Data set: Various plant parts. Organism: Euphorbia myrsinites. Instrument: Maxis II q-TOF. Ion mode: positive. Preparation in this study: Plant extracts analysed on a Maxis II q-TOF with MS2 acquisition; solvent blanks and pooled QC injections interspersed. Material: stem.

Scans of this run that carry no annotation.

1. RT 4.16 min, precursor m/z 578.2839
263.145 / 999, 293.156 / 545, 124.041 / 259, 381.207 / 240, 265.160 / 222
311.166 / 182, 264.148 / 169, 295.172 / 162, 281.156 / 159, 107.050 / 151
247.152 / 148, 173.097 / 143, 201.093 / 133, 351.196 / 120

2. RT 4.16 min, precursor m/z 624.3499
253.125 / 999, 245.156 / 518, 311.166 / 370, 175.114 / 333, 293.156 / 268
223.114 / 206, 529.280 / 206, 283.171 / 203, 225.130 / 178, 254.128 / 177
341.176 / 175, 381.207 / 164, 399.218 / 157, 271.135 / 153

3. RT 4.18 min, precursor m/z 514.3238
313.181 / 999, 295.171 / 999, 267.173 / 433, 149.097 / 382, 296.173 / 258
285.188 / 214, 225.130 / 198, 175.116 / 187, 283.170 / 186, 277.160 / 177
314.183 / 168, 293.156 / 163, 175.075 / 159, 265.165 / 146

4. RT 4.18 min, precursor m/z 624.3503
253.125 / 999, 245.156 / 492, 311.166 / 337, 175.114 / 321, 293.156 / 237
223.114 / 201, 529.280 / 195, 283.171 / 194, 341.177 / 171, 254.128 / 166
225.130 / 160, 469.260 / 158, 381.207 / 157, 271.135 / 153

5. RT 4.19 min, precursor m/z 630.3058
569.273 / 999, 509.252 / 489, 570.276 / 361, 630.298 / 203, 510.255 / 162
571.276 / 89, 333.147 / 44, 421.199 / 42

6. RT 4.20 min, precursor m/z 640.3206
265.158 / 999, 173.097 / 919, 295.170 / 795, 124.039 / 779, 277.160 / 662
293.154 / 575, 235.150 / 440, 247.149 / 328, 253.123 / 324, 249.167 / 262
175.114 / 251, 263.142 / 245, 313.179 / 233, 253.159 / 231

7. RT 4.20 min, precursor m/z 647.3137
585.245 / 999, 645.264 / 979, 351.157 / 702, 586.251 / 679, 263.144 / 610
261.133 / 495, 293.155 / 441, 291.140 / 435, 321.150 / 378, 309.147 / 275
352.166 / 265, 273.127 / 259, 587.246 / 250, 279.137 / 216

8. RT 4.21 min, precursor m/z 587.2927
351.160 / 999, 263.145 / 725, 245.158 / 581, 321.148 / 546, 291.138 / 466
231.110 / 449, 293.153 / 428, 311.163 / 419, 261.132 / 389, 439.211 / 362
279.138 / 352, 175.112 / 303, 235.145 / 261, 233.131 / 260

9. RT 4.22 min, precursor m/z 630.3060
569.272 / 999, 509.252 / 492, 570.276 / 349, 630.297 / 187, 510.254 / 161
571.277 / 80, 421.199 / 42

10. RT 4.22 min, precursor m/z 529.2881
293.156 / 999, 245.155 / 914, 265.161 / 844, 175.113 / 811, 311.166 / 783
381.207 / 574, 283.169 / 530, 263.145 / 455, 173.098 / 400, 251.145 / 258
223.150 / 227, 469.257 / 224, 281.155 / 220, 246.159 / 215

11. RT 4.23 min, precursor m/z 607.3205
253.124 / 999, 245.157 / 487, 311.164 / 442, 293.156 / 380, 279.175 / 351
223.115 / 335, 175.113 / 322, 211.114 / 260, 225.129 / 259, 265.163 / 211
283.170 / 188, 254.127 / 178, 263.145 / 177, 251.179 / 173

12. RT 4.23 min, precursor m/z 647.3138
645.262 / 999, 585.244 / 990, 351.163 / 921, 261.129 / 670, 321.147 / 663
586.250 / 573, 291.139 / 461, 263.146 / 453, 293.155 / 375, 439.212 / 309
279.142 / 281, 309.153 / 281, 281.151 / 246, 352.163 / 244

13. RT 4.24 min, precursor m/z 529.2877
293.156 / 999, 245.155 / 863, 175.113 / 855, 265.161 / 600, 311.166 / 577
381.207 / 528, 283.171 / 384, 263.144 / 378, 529.283 / 374, 173.097 / 280
251.145 / 255, 294.159 / 219, 223.150 / 207, 441.227 / 198

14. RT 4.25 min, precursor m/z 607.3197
253.124 / 999, 245.155 / 459, 311.165 / 428, 283.172 / 284, 223.114 / 278
175.114 / 248, 279.176 / 230, 293.153 / 228, 265.162 / 193, 225.129 / 184
381.206 / 182, 211.114 / 160, 341.175 / 141, 124.041 / 127

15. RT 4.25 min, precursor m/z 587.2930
351.158 / 999, 261.130 / 673, 245.156 / 659, 291.138 / 598, 175.115 / 523
321.150 / 395, 109.064 / 393, 265.160 / 360, 293.160 / 356, 309.153 / 343
297.187 / 343, 231.103 / 323, 233.132 / 286, 339.156 / 261

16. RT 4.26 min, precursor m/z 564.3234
279.176 / 999, 297.186 / 507, 295.170 / 412, 487.270 / 404, 251.181 / 301
253.124 / 265, 211.114 / 230, 313.182 / 214, 225.129 / 211, 267.177 / 194
341.177 / 194, 280.179 / 152, 269.193 / 145, 469.255 / 136

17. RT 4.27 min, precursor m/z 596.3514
297.187 / 999, 279.176 / 705, 505.279 / 304, 561.304 / 234, 298.190 / 230
269.192 / 221, 251.181 / 187, 315.197 / 140, 280.180 / 134, 339.197 / 131
237.128 / 130, 357.207 / 125, 445.259 / 123, 173.096 / 112

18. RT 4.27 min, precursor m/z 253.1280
253.124 / 999, 175.074 / 201, 181.102 / 188, 223.121 / 180, 207.116 / 172
91.052 / 155, 211.115 / 149, 183.127 / 128, 192.096 / 126, 225.124 / 102
235.117 / 89, 210.106 / 86, 141.067 / 81, 167.087 / 77

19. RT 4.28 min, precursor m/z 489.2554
253.125 / 999, 225.129 / 204, 211.114 / 151, 254.126 / 151, 133.066 / 91
341.176 / 87, 271.136 / 66, 313.180 / 61, 235.116 / 55, 226.132 / 52
223.113 / 51, 295.171 / 47, 181.102 / 41, 207.119 / 41

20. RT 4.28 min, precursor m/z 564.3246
279.176 / 999, 297.187 / 477, 487.269 / 334, 253.124 / 323, 251.180 / 302
295.171 / 295, 280.179 / 216, 225.130 / 215, 267.175 / 200, 341.174 / 194
211.113 / 183, 313.181 / 177, 269.194 / 173, 469.256 / 149

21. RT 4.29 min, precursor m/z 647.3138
585.243 / 999, 351.159 / 970, 645.265 / 731, 586.251 / 434, 261.129 / 402
291.138 / 386, 321.152 / 351, 263.143 / 326, 309.151 / 296, 439.210 / 289
352.164 / 279, 293.155 / 188, 279.137 / 188, 233.134 / 180

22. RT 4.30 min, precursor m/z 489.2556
253.124 / 999, 225.128 / 237, 254.128 / 200, 211.111 / 184, 133.067 / 136
341.176 / 128, 271.134 / 93, 313.180 / 77, 207.117 / 76, 235.114 / 68
183.119 / 65, 295.173 / 56, 401.197 / 49

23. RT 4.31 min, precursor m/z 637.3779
253.123 / 999, 124.040 / 778, 293.155 / 667, 265.160 / 518, 175.113 / 451
295.170 / 441, 311.164 / 380, 263.144 / 359, 245.155 / 308, 267.176 / 290
173.095 / 289, 251.144 / 263, 253.164 / 263, 223.150 / 249

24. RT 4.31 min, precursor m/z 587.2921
351.159 / 999, 291.137 / 852, 263.145 / 727, 245.142 / 682, 321.147 / 661
315.195 / 615, 261.129 / 549, 297.185 / 526, 221.133 / 452, 439.212 / 440
249.128 / 385, 293.157 / 326, 231.104 / 322, 279.179 / 296

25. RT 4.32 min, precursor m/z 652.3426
175.113 / 999, 293.155 / 320, 515.264 / 318, 231.140 / 243, 311.167 / 241
245.157 / 190, 455.243 / 152, 265.160 / 135, 176.117 / 127, 516.269 / 109
381.207 / 108, 367.192 / 97, 399.218 / 83, 283.171 / 82

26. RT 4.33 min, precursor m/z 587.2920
351.159 / 999, 291.141 / 706, 261.128 / 602, 263.141 / 559, 309.151 / 543
279.138 / 506, 321.152 / 506, 297.186 / 480, 439.210 / 456, 279.178 / 417
231.101 / 344, 323.162 / 330, 249.132 / 329, 293.155 / 285

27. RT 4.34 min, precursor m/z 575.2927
293.155 / 999, 263.144 / 605, 265.160 / 457, 311.165 / 345, 251.144 / 269
235.151 / 219, 353.175 / 205, 294.157 / 196, 381.205 / 161, 247.149 / 160
281.154 / 146, 367.192 / 141, 173.097 / 140, 221.134 / 137

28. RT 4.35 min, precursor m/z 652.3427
175.114 / 999, 515.265 / 312, 293.154 / 304, 311.166 / 256, 231.139 / 247
245.155 / 204, 455.243 / 173, 176.116 / 138, 265.161 / 132, 381.206 / 105
367.191 / 104, 516.268 / 99, 399.217 / 81, 173.098 / 81

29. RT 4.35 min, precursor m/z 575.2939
293.156 / 999, 263.145 / 543, 265.161 / 469, 311.167 / 294, 294.159 / 216
251.145 / 212, 353.176 / 207, 235.150 / 204, 283.171 / 167, 247.150 / 148
223.149 / 144, 281.155 / 138, 173.098 / 129, 367.192 / 125

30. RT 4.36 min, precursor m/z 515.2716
293.155 / 999, 265.160 / 699, 311.166 / 530, 263.144 / 528, 283.171 / 518
515.266 / 437, 295.171 / 313, 251.143 / 312, 173.097 / 299, 313.181 / 289
175.114 / 257, 381.205 / 244, 294.156 / 218, 223.149 / 195

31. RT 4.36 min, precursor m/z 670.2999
670.291 / 999, 609.267 / 501, 610.270 / 180, 668.308 / 123, 124.039 / 82
549.240 / 53, 433.163 / 53, 261.131 / 50, 233.136 / 49, 351.161 / 48
309.153 / 41, 291.138 / 37, 581.236 / 36, 263.147 / 36

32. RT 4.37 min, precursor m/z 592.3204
293.155 / 999, 265.160 / 443, 263.145 / 422, 311.166 / 307, 353.175 / 250
294.158 / 222, 381.207 / 213, 235.150 / 185, 173.098 / 170, 251.145 / 168
283.171 / 153, 367.192 / 146, 223.150 / 133, 515.264 / 132

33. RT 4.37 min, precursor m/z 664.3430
351.161 / 999, 439.213 / 492, 291.140 / 372, 261.130 / 313, 321.151 / 312
352.164 / 250, 309.151 / 221, 263.145 / 215, 323.166 / 185, 369.172 / 184
440.215 / 146, 231.105 / 126, 499.234 / 122, 339.161 / 112

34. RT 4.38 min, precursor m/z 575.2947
293.156 / 999, 263.145 / 521, 265.161 / 490, 311.166 / 328, 251.145 / 254
235.150 / 229, 294.159 / 222, 353.177 / 219, 283.171 / 185, 223.150 / 171
381.207 / 156, 221.135 / 141, 247.150 / 137, 173.098 / 136

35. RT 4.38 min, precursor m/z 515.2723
293.155 / 999, 265.161 / 694, 283.171 / 546, 311.166 / 544, 263.146 / 424
381.208 / 340, 173.097 / 302, 251.145 / 273, 223.149 / 200, 294.159 / 189
281.155 / 186, 223.115 / 167, 275.145 / 158, 325.180 / 152

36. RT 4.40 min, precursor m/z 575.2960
293.157 / 999, 263.146 / 440, 265.161 / 408, 311.167 / 293, 353.177 / 207
294.159 / 204, 251.145 / 203, 235.151 / 171, 283.172 / 162, 381.208 / 149
223.151 / 127, 367.192 / 124, 247.151 / 124, 281.156 / 116

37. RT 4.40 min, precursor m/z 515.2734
293.156 / 999, 265.161 / 687, 283.171 / 534, 311.166 / 522, 263.145 / 440
381.208 / 327, 173.098 / 297, 251.145 / 267, 294.159 / 214, 223.150 / 209
281.155 / 190, 223.114 / 175, 441.228 / 160, 325.182 / 155

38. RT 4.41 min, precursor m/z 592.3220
293.157 / 999, 263.146 / 370, 265.162 / 362, 311.167 / 269, 353.177 / 222
294.160 / 191, 251.145 / 178, 381.208 / 177, 235.150 / 159, 283.171 / 146
367.192 / 140, 515.265 / 123, 223.150 / 112, 275.145 / 107

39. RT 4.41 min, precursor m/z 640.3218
295.171 / 999, 124.040 / 684, 267.177 / 555, 418.203 / 517, 237.166 / 375
195.119 / 326, 253.161 / 295, 265.161 / 289, 133.102 / 272, 296.175 / 232
436.213 / 197, 313.182 / 184, 277.160 / 165, 419.205 / 160

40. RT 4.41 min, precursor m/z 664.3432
351.161 / 999, 439.213 / 494, 291.140 / 419, 261.130 / 354, 321.150 / 335
309.151 / 257, 352.164 / 256, 263.145 / 256, 323.165 / 199, 369.171 / 177
440.215 / 147, 231.105 / 141, 233.134 / 131, 349.182 / 117

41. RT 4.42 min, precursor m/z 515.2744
293.156 / 999, 265.161 / 633, 283.172 / 525, 311.166 / 520, 263.145 / 441
381.207 / 366, 173.098 / 277, 251.145 / 250, 294.159 / 228, 441.229 / 215
223.150 / 192, 281.155 / 180, 325.181 / 167, 223.114 / 151

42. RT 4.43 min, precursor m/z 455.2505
293.156 / 999, 263.144 / 690, 265.160 / 325, 381.207 / 270, 251.144 / 225
247.150 / 206, 294.158 / 198, 311.166 / 173, 275.145 / 166, 264.149 / 148
281.155 / 145, 107.050 / 121, 367.191 / 121, 351.198 / 113

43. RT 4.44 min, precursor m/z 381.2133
263.145 / 999, 293.156 / 747, 235.150 / 326, 265.161 / 213, 251.146 / 198
264.147 / 187, 294.158 / 154, 221.134 / 117, 248.119 / 97, 233.135 / 78
247.148 / 76, 236.152 / 72, 223.150 / 61, 275.145 / 57

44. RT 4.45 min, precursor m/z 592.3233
293.158 / 999, 263.146 / 333, 265.161 / 333, 311.167 / 259, 353.177 / 233
381.208 / 198, 515.266 / 167, 294.160 / 164, 367.193 / 146, 251.146 / 146
283.171 / 128, 235.151 / 127, 223.151 / 93, 275.145 / 89

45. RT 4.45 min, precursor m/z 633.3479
295.173 / 999, 293.165 / 609, 175.111 / 438, 267.182 / 405, 157.102 / 316
265.157 / 275, 133.103 / 257, 197.102 / 257, 353.184 / 257, 355.200 / 255
237.168 / 250, 263.145 / 247, 311.161 / 247, 515.266 / 237

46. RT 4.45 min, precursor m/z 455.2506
293.155 / 999, 263.145 / 657, 265.160 / 320, 381.207 / 259, 294.158 / 214
251.144 / 193, 247.150 / 177, 275.144 / 171, 311.164 / 143, 264.149 / 139
281.156 / 117, 107.049 / 115, 351.196 / 115, 235.149 / 103

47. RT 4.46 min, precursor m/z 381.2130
263.145 / 999, 293.155 / 778, 235.150 / 330, 265.160 / 239, 264.147 / 185
251.145 / 183, 294.159 / 134, 248.122 / 95, 221.134 / 92, 236.152 / 82
233.135 / 81, 223.148 / 74, 281.155 / 73, 275.144 / 69

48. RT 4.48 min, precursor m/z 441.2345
293.156 / 999, 263.145 / 505, 265.161 / 388, 173.098 / 329, 441.228 / 272
353.176 / 244, 294.158 / 199, 311.166 / 191, 281.155 / 191, 251.145 / 188
223.150 / 131, 235.150 / 130, 381.206 / 121, 247.151 / 112

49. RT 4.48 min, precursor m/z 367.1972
293.156 / 999, 263.146 / 622, 265.161 / 458, 251.144 / 278, 235.150 / 230
311.166 / 179, 294.157 / 175, 275.145 / 142, 131.085 / 130, 223.151 / 120
221.132 / 119, 264.149 / 109, 247.150 / 98, 223.113 / 88

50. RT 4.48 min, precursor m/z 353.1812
293.155 / 999, 263.145 / 857, 265.160 / 559, 235.151 / 541, 251.145 / 522
264.148 / 240, 223.150 / 227, 294.160 / 226, 221.133 / 167, 311.168 / 166
131.086 / 158, 225.130 / 128, 248.120 / 118, 207.119 / 114

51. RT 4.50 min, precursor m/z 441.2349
293.155 / 999, 263.145 / 551, 265.160 / 379, 173.098 / 353, 441.228 / 297
353.174 / 284, 251.144 / 245, 294.158 / 242, 311.166 / 202, 281.155 / 191
223.151 / 175, 264.148 / 139, 381.207 / 137, 221.134 / 126

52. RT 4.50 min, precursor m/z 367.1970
293.155 / 999, 263.145 / 740, 265.160 / 383, 251.146 / 360, 294.158 / 290
235.151 / 224, 311.167 / 180, 264.148 / 145, 281.154 / 130, 131.087 / 125
223.149 / 94, 275.144 / 91, 233.134 / 90, 221.133 / 87

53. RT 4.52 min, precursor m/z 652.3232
293.157 / 999, 263.146 / 525, 124.041 / 490, 265.161 / 407, 235.150 / 255
311.167 / 255, 381.208 / 249, 416.188 / 231, 294.159 / 204, 251.145 / 191
247.151 / 140, 173.098 / 129, 223.150 / 128, 281.155 / 125

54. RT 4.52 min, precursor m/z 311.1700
311.166 / 999, 281.155 / 820, 145.066 / 430, 131.087 / 404, 293.154 / 315
251.146 / 290, 253.159 / 277, 265.159 / 245, 239.144 / 211, 267.174 / 205
295.169 / 192, 223.149 / 189, 199.114 / 179, 221.132 / 175

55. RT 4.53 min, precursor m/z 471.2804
471.277 / 999, 313.181 / 985, 295.170 / 414, 314.186 / 258, 123.081 / 190
267.177 / 172, 251.145 / 131, 296.174 / 86, 249.168 / 82, 193.090 / 82
197.132 / 81, 207.119 / 77, 211.113 / 75, 253.124 / 73

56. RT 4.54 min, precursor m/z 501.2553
293.155 / 999, 263.145 / 845, 311.162 / 373, 265.159 / 330, 501.251 / 292
235.152 / 227, 294.157 / 227, 381.205 / 214, 281.157 / 210, 264.148 / 190
251.145 / 172, 247.148 / 149, 173.097 / 129, 441.234 / 123

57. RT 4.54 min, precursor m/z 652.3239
293.157 / 999, 263.146 / 489, 124.041 / 423, 265.161 / 383, 381.208 / 242
235.151 / 229, 311.166 / 226, 416.188 / 214, 294.159 / 189, 251.145 / 174
247.150 / 125, 275.145 / 122, 223.150 / 121, 281.155 / 118

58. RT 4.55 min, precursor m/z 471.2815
471.275 / 999, 313.182 / 921, 295.171 / 425, 123.080 / 254, 314.187 / 201
267.175 / 194, 249.165 / 119, 251.147 / 110, 193.089 / 103, 225.132 / 87
296.176 / 85, 277.161 / 83, 253.124 / 82, 285.185 / 75

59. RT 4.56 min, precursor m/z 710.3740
293.155 / 999, 135.056 / 989, 652.314 / 386, 653.308 / 343, 124.040 / 319
311.165 / 217, 265.157 / 197, 381.216 / 182, 294.157 / 164, 416.193 / 154
283.166 / 141, 235.151 / 140, 251.137 / 134, 504.241 / 134

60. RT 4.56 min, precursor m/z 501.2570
293.154 / 999, 263.143 / 582, 265.159 / 376, 311.166 / 277, 251.145 / 246
294.157 / 216, 381.204 / 202, 281.153 / 199, 235.150 / 183, 221.135 / 158
264.147 / 156, 165.094 / 133, 353.177 / 130, 247.153 / 107

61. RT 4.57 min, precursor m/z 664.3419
351.160 / 999, 439.212 / 490, 88.076 / 392, 291.140 / 357, 261.129 / 343
321.149 / 281, 352.164 / 266, 263.144 / 198, 309.150 / 187, 369.171 / 167
323.165 / 165, 440.216 / 133, 231.107 / 126, 349.183 / 123

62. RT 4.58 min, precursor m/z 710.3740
135.057 / 999, 293.159 / 482, 124.043 / 436, 652.308 / 211, 381.215 / 166
653.338 / 144, 235.152 / 141, 442.238 / 101, 263.147 / 91, 264.148 / 88
416.191 / 76, 582.272 / 67, 504.255 / 66, 221.133 / 65

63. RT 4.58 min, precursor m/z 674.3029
674.295 / 999, 614.273 / 202, 146.023 / 177, 102.091 / 173, 263.144 / 125
293.155 / 111, 615.281 / 103, 491.235 / 67, 551.261 / 57, 265.165 / 48
124.043 / 40, 283.170 / 35, 586.241 / 32, 223.151 / 31

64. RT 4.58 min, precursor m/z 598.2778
537.245 / 999, 598.271 / 614, 538.250 / 257, 293.155 / 251, 263.147 / 208
265.157 / 190, 295.164 / 173, 294.160 / 143, 311.167 / 104, 235.152 / 88
539.252 / 85, 264.147 / 82, 283.174 / 82, 266.164 / 68

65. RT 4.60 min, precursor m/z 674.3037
614.271 / 999, 146.023 / 459, 263.146 / 430, 102.092 / 380, 615.278 / 356
293.158 / 345, 295.170 / 242, 311.169 / 206, 551.263 / 199, 265.160 / 191
124.041 / 176, 491.245 / 124, 586.252 / 123, 235.152 / 106

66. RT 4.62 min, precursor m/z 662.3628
88.076 / 999, 351.159 / 222, 439.210 / 137, 295.171 / 83, 261.130 / 59
291.144 / 59, 263.142 / 56, 267.176 / 50, 293.156 / 48, 574.237 / 48
89.078 / 46, 309.154 / 46, 321.151 / 45

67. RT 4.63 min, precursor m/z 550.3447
297.187 / 999, 279.177 / 811, 445.259 / 654, 269.190 / 280, 251.182 / 234
298.191 / 224, 446.264 / 218, 280.180 / 177, 241.122 / 117, 213.130 / 102
211.112 / 88, 239.183 / 86, 367.228 / 78, 195.119 / 71

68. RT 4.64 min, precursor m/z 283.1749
264.151 / 999, 265.154 / 979, 95.086 / 965, 159.082 / 865, 223.118 / 845
143.082 / 838, 225.127 / 785, 236.152 / 738, 207.118 / 704, 255.177 / 704
171.122 / 657, 235.155 / 550, 223.152 / 490, 197.059 / 483

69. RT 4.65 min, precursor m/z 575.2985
293.158 / 999, 263.147 / 435, 265.162 / 402, 311.167 / 283, 353.178 / 209
251.146 / 174, 294.160 / 170, 235.151 / 160, 381.209 / 141, 283.172 / 139
367.193 / 118, 223.150 / 109, 247.151 / 104, 281.156 / 100

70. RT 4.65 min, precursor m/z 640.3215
295.172 / 999, 124.041 / 707, 267.177 / 534, 418.203 / 513, 237.166 / 406
195.119 / 327, 253.161 / 299, 133.103 / 278, 265.161 / 273, 296.175 / 222
436.213 / 211, 313.182 / 175, 277.160 / 168, 640.313 / 152

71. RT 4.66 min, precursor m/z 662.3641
88.076 / 999, 351.159 / 104, 295.171 / 67, 89.078 / 61, 293.151 / 51
265.163 / 46, 263.149 / 44

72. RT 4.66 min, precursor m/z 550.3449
279.176 / 999, 297.187 / 926, 445.260 / 745, 269.193 / 419, 251.182 / 253
446.263 / 249, 280.178 / 228, 298.189 / 212, 367.227 / 117, 211.113 / 101
385.242 / 96, 213.128 / 95, 223.113 / 90, 237.129 / 87

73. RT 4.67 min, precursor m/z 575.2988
293.158 / 999, 263.146 / 452, 265.162 / 403, 311.167 / 273, 353.178 / 199
251.146 / 175, 294.160 / 173, 235.151 / 151, 381.209 / 144, 283.171 / 138
367.193 / 116, 223.151 / 111, 247.151 / 108, 281.156 / 102

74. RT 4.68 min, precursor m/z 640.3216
295.172 / 999, 124.041 / 689, 267.177 / 536, 418.203 / 515, 237.166 / 386
195.119 / 337, 253.161 / 281, 133.103 / 277, 265.161 / 244, 296.175 / 229
436.214 / 191, 313.182 / 168, 277.161 / 164, 640.312 / 161

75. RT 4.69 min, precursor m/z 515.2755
293.157 / 999, 265.162 / 598, 311.167 / 500, 283.172 / 459, 263.146 / 390
381.208 / 346, 173.098 / 260, 251.146 / 239, 294.160 / 207, 441.230 / 186
223.150 / 182, 281.156 / 177, 325.182 / 160, 275.146 / 150

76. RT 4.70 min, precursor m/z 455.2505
293.156 / 999, 263.146 / 691, 265.161 / 339, 381.208 / 247, 294.159 / 205
247.151 / 204, 251.145 / 203, 281.155 / 174, 275.146 / 172, 311.166 / 155
264.149 / 148, 367.192 / 122, 223.150 / 113, 221.135 / 112

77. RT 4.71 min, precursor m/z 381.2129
263.146 / 999, 293.156 / 788, 235.151 / 344, 265.161 / 245, 264.149 / 201
251.145 / 195, 294.160 / 169, 381.208 / 162, 248.121 / 110, 221.134 / 95
223.150 / 79, 247.151 / 77, 275.147 / 69, 233.133 / 68

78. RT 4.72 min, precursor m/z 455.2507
293.156 / 999, 263.145 / 724, 265.160 / 307, 381.206 / 262, 294.160 / 202
275.146 / 202, 251.146 / 194, 247.151 / 194, 281.155 / 155, 367.192 / 144
264.148 / 143, 311.166 / 140, 223.151 / 121, 107.050 / 110

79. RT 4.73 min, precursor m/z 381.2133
263.145 / 999, 293.156 / 766, 235.151 / 325, 265.161 / 230, 251.144 / 217
264.149 / 188, 294.159 / 167, 221.135 / 114, 248.121 / 100, 223.150 / 82
281.155 / 77, 247.151 / 76, 233.135 / 67, 236.153 / 65

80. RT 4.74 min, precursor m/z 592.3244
293.159 / 999, 263.147 / 400, 265.162 / 396, 311.168 / 307, 353.178 / 263
381.209 / 221, 515.268 / 196, 294.160 / 190, 367.193 / 187, 251.146 / 154
235.150 / 133, 283.172 / 132, 223.151 / 99, 247.151 / 96

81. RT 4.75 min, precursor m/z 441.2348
293.156 / 999, 263.145 / 506, 265.161 / 445, 173.098 / 298, 353.177 / 290
294.159 / 219, 251.145 / 217, 441.231 / 207, 311.166 / 206, 281.154 / 164
247.151 / 147, 235.150 / 144, 223.151 / 143, 221.135 / 135

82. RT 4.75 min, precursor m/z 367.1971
293.156 / 999, 263.145 / 739, 265.161 / 473, 251.145 / 306, 235.150 / 255
294.160 / 208, 311.164 / 158, 264.148 / 157, 221.135 / 148, 223.151 / 120
275.146 / 119, 247.150 / 117, 281.155 / 106, 131.086 / 103

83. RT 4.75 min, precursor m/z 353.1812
293.155 / 999, 263.146 / 861, 265.160 / 601, 235.150 / 564, 251.145 / 528
353.176 / 353, 294.159 / 317, 264.150 / 250, 221.136 / 231, 223.151 / 199
225.128 / 168, 311.167 / 155, 131.086 / 136, 266.163 / 135

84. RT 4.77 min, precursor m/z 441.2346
293.155 / 999, 263.145 / 436, 265.160 / 412, 353.176 / 289, 173.098 / 243
251.145 / 241, 311.167 / 225, 294.158 / 157, 235.150 / 147, 247.150 / 135
281.157 / 130, 381.207 / 129, 264.149 / 118, 223.150 / 116

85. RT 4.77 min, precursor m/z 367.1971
293.156 / 999, 263.145 / 973, 265.161 / 376, 235.150 / 337, 251.146 / 295
367.193 / 225, 294.159 / 221, 264.148 / 212, 221.136 / 132, 248.121 / 129
275.148 / 119, 131.086 / 111, 223.150 / 110, 311.166 / 96

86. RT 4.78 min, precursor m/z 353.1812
293.155 / 999, 263.144 / 689, 265.160 / 550, 235.150 / 418, 251.145 / 332
353.176 / 270, 294.159 / 228, 221.135 / 178, 311.165 / 144, 131.087 / 143
275.143 / 135, 281.152 / 130, 264.148 / 120, 223.148 / 107

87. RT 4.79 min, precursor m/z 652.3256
293.158 / 999, 263.146 / 487, 124.041 / 375, 265.162 / 339, 381.209 / 244
416.189 / 228, 311.167 / 213, 235.151 / 199, 294.160 / 171, 251.146 / 149
223.151 / 102, 247.151 / 101, 281.156 / 99, 275.145 / 99

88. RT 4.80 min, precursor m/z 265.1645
265.161 / 999, 223.151 / 225, 221.135 / 201, 247.149 / 181, 195.122 / 164
181.105 / 101, 185.100 / 91, 222.142 / 91, 237.165 / 91, 205.101 / 84
193.107 / 64, 250.134 / 63, 179.087 / 57, 223.123 / 56

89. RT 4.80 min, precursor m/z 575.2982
293.158 / 999, 263.146 / 372, 265.162 / 347, 311.167 / 235, 251.146 / 177
353.178 / 174, 294.160 / 165, 235.151 / 162, 283.173 / 130, 367.193 / 128
223.151 / 106, 247.151 / 101, 281.156 / 101, 275.145 / 98

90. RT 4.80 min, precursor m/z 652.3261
293.158 / 999, 263.147 / 492, 124.041 / 405, 265.162 / 342, 381.209 / 249
416.189 / 223, 311.167 / 205, 235.151 / 204, 294.160 / 171, 251.146 / 142
247.151 / 105, 223.151 / 105, 281.157 / 104, 221.135 / 97

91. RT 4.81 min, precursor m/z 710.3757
293.157 / 999, 652.315 / 804, 265.165 / 748, 135.057 / 734, 311.164 / 480
124.043 / 475, 653.321 / 357, 263.142 / 314, 441.232 / 295, 416.191 / 284
221.131 / 259, 381.209 / 243, 294.151 / 191, 592.291 / 186
